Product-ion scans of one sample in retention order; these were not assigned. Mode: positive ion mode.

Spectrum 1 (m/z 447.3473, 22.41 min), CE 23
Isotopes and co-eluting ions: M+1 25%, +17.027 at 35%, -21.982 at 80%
very strong, over 50%: 202.0657, 429.1454 | strong, 15 to 50%: 50.9243, 195.9478, 220.8016

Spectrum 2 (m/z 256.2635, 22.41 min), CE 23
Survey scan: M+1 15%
very strong, over 50%: 256.2634 | weak, up to 4%: 256.1838

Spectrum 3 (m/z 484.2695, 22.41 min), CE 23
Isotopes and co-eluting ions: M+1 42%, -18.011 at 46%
very strong, over 50%: 484.2746 | strong, 15 to 50%: 51.7173, 60.8070, 66.5963, 76.9902, 86.7107, 93.6152, 97.0915, 101.5671, 140.7271, 198.3067, 236.4639, 269.4974, 317.5357

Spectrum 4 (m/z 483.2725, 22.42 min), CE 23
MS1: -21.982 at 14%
very strong, over 50%: 483.2715 | medium, 4 to 15%: 98.8673, 147.0974, 191.2363, 420.2975

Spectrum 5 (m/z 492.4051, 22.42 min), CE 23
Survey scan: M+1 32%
very strong, over 50%: 84.9089, 97.9253, 274.0888, 300.7630

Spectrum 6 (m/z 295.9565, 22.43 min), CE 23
very strong, over 50%: 100.5894, 126.9808, 133.6595, 135.3319, 203.5839, 231.3696, 232.1534

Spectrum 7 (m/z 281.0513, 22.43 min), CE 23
very strong, over 50%: 55.9797, 74.0734, 82.8797, 281.0518

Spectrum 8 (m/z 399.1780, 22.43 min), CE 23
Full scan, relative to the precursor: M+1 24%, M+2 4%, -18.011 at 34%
very strong, over 50%: 399.1777 | weak, up to 4%: 103.9923, 203.9789, 313.0680, 313.9214

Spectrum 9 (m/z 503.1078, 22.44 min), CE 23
very strong, over 50%: 149.0448, 299.0614, 415.0366 | strong, 15 to 50%: 58.9427, 91.0362, 114.8825, 167.0550, 281.0498, 503.1064

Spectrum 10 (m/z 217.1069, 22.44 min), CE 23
very strong, over 50%: 217.1069 | strong, 15 to 50%: 155.0703 | medium, 4 to 15%: 96.0083, 111.8558, 181.1180, 185.8706, 196.2233

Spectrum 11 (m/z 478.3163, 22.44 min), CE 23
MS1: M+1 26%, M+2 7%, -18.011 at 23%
very strong, over 50%: 60.0794, 77.0158, 79.0357, 83.8926, 114.9177, 158.8596, 190.8343, 248.8421

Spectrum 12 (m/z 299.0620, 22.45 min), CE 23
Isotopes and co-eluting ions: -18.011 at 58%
very strong, over 50%: 85.9435, 86.0699, 121.1145, 129.0546, 225.1272, 259.8952, 260.7623, 276.7375, 299.0608

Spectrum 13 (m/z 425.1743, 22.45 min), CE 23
very strong, over 50%: 425.1747 | strong, 15 to 50%: 224.0058, 240.9835, 297.3268, 307.7308, 356.8483

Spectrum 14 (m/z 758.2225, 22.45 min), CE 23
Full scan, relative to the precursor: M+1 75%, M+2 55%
very strong, over 50%: 299.0617, 429.0891 | strong, 15 to 50%: 221.0847, 239.0945, 281.0505, 355.0701, 359.0288, 415.0363, 503.1068 | medium, 4 to 15%: 149.0450, 167.0557, 184.0738, 341.0202, 758.2238

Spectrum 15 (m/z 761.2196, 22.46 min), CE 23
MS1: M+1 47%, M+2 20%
very strong, over 50%: 184.0734 | medium, 4 to 15%: 107.9671, 221.0846, 239.0956, 282.0542, 299.0621, 300.0623, 301.0600, 350.8447, 355.0711, 356.0706, 357.0690, 505.1055, 506.1066

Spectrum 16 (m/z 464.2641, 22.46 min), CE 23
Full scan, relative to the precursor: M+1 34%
very strong, over 50%: 90.0778, 125.1351, 203.8693, 360.9407

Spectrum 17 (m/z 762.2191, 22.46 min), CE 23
very strong, over 50%: 164.9207, 184.0737, 577.5189 | strong, 15 to 50%: 172.1640, 241.2957, 248.2804, 299.0612, 324.3257, 548.1893

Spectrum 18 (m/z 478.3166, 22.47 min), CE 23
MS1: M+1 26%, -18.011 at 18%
very strong, over 50%: 53.3178, 70.8086, 75.3131, 87.1550, 92.9125, 139.7480, 169.3700, 204.2240, 208.4589

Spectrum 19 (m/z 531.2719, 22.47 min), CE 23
very strong, over 50%: 531.2712 | strong, 15 to 50%: 57.5595, 71.9031, 74.6177, 77.8156, 86.8524, 89.5589, 89.6664, 124.5591, 135.3355, 145.6153, 172.3649, 333.6027, 428.8626

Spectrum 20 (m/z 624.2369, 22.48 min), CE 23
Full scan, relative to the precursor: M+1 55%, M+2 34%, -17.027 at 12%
very strong, over 50%: 109.1071, 164.9205, 239.0964, 295.1037 | strong, 15 to 50%: 70.8959, 360.3281, 430.3396

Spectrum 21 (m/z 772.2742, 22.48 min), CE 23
very strong, over 50%: 184.0734 | strong, 15 to 50%: 130.9095, 338.1860, 353.0944, 414.6640, 420.7035, 456.7843, 459.9568, 561.2790, 646.6060

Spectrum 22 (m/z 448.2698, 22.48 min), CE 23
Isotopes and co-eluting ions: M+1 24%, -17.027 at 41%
very strong, over 50%: 54.0628, 80.9915, 90.9165, 118.8587, 204.8945, 308.8943

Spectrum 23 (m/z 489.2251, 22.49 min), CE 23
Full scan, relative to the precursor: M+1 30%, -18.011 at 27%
very strong, over 50%: 489.2250 | medium, 4 to 15%: 71.0836, 89.9020, 110.1093, 145.1855, 242.7237, 439.4779 | weak, up to 4%: 161.8695, 163.0965, 233.0206, 239.8042

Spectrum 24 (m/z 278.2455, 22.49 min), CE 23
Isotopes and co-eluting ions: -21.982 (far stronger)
very strong, over 50%: 70.1926, 95.2174, 120.5554, 179.2469, 278.2466 | strong, 15 to 50%: 51.9434, 63.1394

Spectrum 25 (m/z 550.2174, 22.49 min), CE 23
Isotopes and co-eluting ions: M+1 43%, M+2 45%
very strong, over 50%: 111.9539, 156.1257, 160.8688, 266.0620, 537.8356

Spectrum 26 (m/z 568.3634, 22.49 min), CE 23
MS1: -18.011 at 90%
very strong, over 50%: 62.7293, 77.7682, 88.9782, 110.5482, 196.4758, 206.9187, 220.6525, 395.8536

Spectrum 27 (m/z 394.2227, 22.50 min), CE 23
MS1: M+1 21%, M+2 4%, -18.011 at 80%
very strong, over 50%: 50.9519, 63.0048, 83.9167, 88.9784, 115.8892, 127.9229, 130.1202

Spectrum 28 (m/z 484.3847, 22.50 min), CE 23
very strong, over 50%: 94.0729, 146.1351, 156.9245, 179.1024, 274.1486, 320.1363, 392.4569

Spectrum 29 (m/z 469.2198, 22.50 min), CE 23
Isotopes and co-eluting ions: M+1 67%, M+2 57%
very strong, over 50%: 469.2207 | strong, 15 to 50%: 78.9092, 177.8692, 287.9741, 331.6671 | medium, 4 to 15%: 125.8618

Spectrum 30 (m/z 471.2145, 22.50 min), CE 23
very strong, over 50%: 471.2142 | strong, 15 to 50%: 450.7865 | medium, 4 to 15%: 156.8358, 276.9140

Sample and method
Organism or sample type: Homo sapiens
Acquired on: Thermo Orbitrap Exploris 240
Run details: material: cultured fibroblast cells; time: 24 hours post infection; strain: HFF-hTERT fibroblasts; treatment: mock infection; infection status: Uninfected
Project: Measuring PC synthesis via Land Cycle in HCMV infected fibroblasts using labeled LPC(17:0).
